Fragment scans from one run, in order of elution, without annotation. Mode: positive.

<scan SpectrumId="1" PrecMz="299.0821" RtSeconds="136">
<x>136.062 274.918 119.038 152.056 153.094 211.941 161.063 107.052 112.044 249.959 111.081 253.222 283.062 136.937</x>
<height>100 19 15 15 15 14 14 13 12 11 11 11 11 11</height>
</scan>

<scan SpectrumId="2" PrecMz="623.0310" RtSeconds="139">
<x>623.033 540.004 152.059 339.158 229.952 477.991 217.091 398.217 487.970 158.044 593.006 112.051 527.152 570.085</x>
<height>100 99 33 30 30 28 27 26 26 25 24 23 22 22</height>
</scan>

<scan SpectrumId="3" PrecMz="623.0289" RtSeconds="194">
<x>623.033 558.004 470.374 260.133 540.000 128.078 556.864 585.243 115.086 241.082 454.202 156.078 242.117 385.149</x>
<height>100 77 59 53 52 50 45 45 42 42 42 40 39 39</height>
</scan>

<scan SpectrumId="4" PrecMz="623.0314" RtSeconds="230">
<x>623.029 539.992 413.963 120.084 396.866 451.225 359.248 379.126 95.058 373.201 243.130 215.133 605.082 359.222</x>
<height>100 40 32 23 23 22 22 21 20 20 19 19 19 18</height>
</scan>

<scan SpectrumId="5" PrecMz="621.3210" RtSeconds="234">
<x>496.565 462.873 227.160 311.002 528.970 120.080 300.961 454.300 619.142 335.267 580.895 120.017 340.261 432.279</x>
<height>100 75 74 72 72 70 70 70 68 67 66 63 63 59</height>
</scan>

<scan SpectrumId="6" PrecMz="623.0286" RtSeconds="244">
<x>540.002 623.031 477.978 486.710 478.008 99.046 352.965 381.269 397.796 196.098 607.940 181.088 248.967 427.194</x>
<height>100 94 35 32 32 29 29 28 28 28 27 27 26 26</height>
</scan>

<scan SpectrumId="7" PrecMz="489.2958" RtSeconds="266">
<x>489.294 336.914 413.268 384.735 332.064 193.007 173.120 406.971 431.292 200.102 368.988 343.149 133.094 207.136</x>
<height>100 96 95 94 87 85 82 81 81 80 80 76 72 70</height>
</scan>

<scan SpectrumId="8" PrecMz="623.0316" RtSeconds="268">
<x>540.006 623.034 361.916 387.171 258.139 470.744 422.037 429.226 356.757 565.210 405.152 409.996 488.305 322.802</x>
<height>100 90 52 47 40 39 37 37 36 36 35 35 35 34</height>
</scan>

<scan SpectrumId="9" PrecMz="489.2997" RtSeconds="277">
<x>489.300 413.270 487.278 470.279 471.286 376.224 350.221 319.162 414.297 184.042 309.101 329.180 431.262 277.932</x>
<height>100 30 27 25 22 18 18 17 16 15 15 15 15 15</height>
</scan>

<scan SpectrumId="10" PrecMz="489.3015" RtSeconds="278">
<x>489.296 413.265 364.800 120.080 345.088 369.206 458.185 256.873 350.944 375.203 380.722 241.092 287.032 287.123</x>
<height>100 67 29 20 20 19 19 18 18 18 18 17 16 16</height>
</scan>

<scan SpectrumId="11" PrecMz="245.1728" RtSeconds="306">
<x>159.068 173.080 172.074 144.060 160.070 131.088 120.086 133.082 99.078 130.064 123.116 156.896 161.079 177.132</x>
<height>100 19 18 12 11 11 10 10 9 9 9 9 9 9</height>
</scan>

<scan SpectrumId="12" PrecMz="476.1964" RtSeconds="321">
<x>337.205 319.193 355.214 136.922 338.205 231.979 152.074 335.164 392.341 355.168 163.122 195.955 190.953 196.951</x>
<height>100 28 25 25 23 16 14 13 13 12 12 12 12 12</height>
</scan>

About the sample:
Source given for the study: Pseudomonas aeruginosa group
Mass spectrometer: maXis
Study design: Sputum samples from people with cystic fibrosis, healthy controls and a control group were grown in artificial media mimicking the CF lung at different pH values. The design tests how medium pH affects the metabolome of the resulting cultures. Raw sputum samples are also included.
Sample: material: sputum culture in artificial CF medium; health: cystic fibrosis; setting: pH 7
Title: WinCF pH Experiments
